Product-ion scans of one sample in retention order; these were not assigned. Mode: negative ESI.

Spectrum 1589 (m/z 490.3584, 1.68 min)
HIGH (>50%): 80.967, 122.976, 241.002, 472.274
MID (10-50%): 61.994, 79.959, 106.980, 119.973, 136.979, 139.012, 141.016, 218.014, 248.078, 452.324

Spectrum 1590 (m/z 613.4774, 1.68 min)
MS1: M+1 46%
HIGH (>50%): 122.970, 490.337, 513.357, 540.102, 577.242, 578.239
MID (10-50%): 61.985, 79.959, 124.007, 153.984, 241.183, 260.029, 313.160, 337.102

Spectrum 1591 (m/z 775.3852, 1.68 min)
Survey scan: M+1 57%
HIGH (>50%): 533.243
MID (10-50%): 489.267, 613.444
LOW (<10%): 122.979, 153.981, 218.008, 241.080, 297.134, 455.173, 509.188, 535.237, 556.254, 613.252, 739.371

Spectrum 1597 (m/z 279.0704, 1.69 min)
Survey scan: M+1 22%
HIGH (>50%): 42.001, 44.998, 59.018, 79.959, 80.919, 87.006, 89.026, 99.010, 101.060, 113.039, 124.012, 135.045
MID (10-50%): 71.011, 78.925

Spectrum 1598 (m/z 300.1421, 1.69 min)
HIGH (>50%): 41.999, 46.995, 79.954, 80.963, 83.050, 122.978
MID (10-50%): 58.029, 61.989, 94.979, 96.963, 124.013, 153.977, 176.037, 208.132

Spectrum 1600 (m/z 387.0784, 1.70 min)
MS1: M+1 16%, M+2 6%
HIGH (>50%): 225.004
MID (10-50%): 96.960
LOW (<10%): 59.016, 71.014, 79.957, 80.967, 122.975, 126.898, 136.994, 138.969, 164.988, 193.126, 243.024, 326.180

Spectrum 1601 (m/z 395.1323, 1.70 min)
HIGH (>50%): 122.976
LOW (<10%): 59.015, 60.994, 61.988, 79.957, 94.982, 134.041, 201.146, 225.004, 311.157, 387.070

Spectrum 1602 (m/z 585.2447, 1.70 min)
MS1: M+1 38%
HIGH (>50%): 509.198
MID (10-50%): 481.206, 541.220
LOW (<10%): 75.009, 482.218, 525.184, 553.182

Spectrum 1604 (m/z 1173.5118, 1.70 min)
HIGH (>50%): 585.215
MID (10-50%): 586.215, 587.236
LOW (<10%): 481.194, 482.187, 503.182, 509.192, 510.201, 511.211, 527.353, 531.198, 541.210, 588.210, 607.213

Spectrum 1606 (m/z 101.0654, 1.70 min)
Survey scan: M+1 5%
HIGH (>50%): 42.000, 84.953
MID (10-50%): 41.005, 44.015, 44.999, 57.995, 101.067

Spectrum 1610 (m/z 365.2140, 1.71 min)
HIGH (>50%): 122.975
MID (10-50%): 79.957, 94.980
LOW (<10%): 59.013, 283.257, 338.120

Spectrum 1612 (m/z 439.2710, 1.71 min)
HIGH (>50%): 122.972, 284.079, 324.059, 421.316
MID (10-50%): 71.048, 83.053, 87.046, 94.982, 117.042, 124.005, 197.109, 199.144, 358.964, 399.134

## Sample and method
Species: Haliotis discus hannai
Acquired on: ABI Sciex 5600 TripleTOF
Method: negative ion mode, HILIC
Treatment: 31 °C acute heat for 3 hours
Acclimation: 30 °C for 62 days
Material: hepatopancreas
This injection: chromatography: HILIC; Acquity UPLC BEH Amide (100 x 2.1mm, 1.7µm); heat exposure: group H exposure to 31°C for 3hours
Study: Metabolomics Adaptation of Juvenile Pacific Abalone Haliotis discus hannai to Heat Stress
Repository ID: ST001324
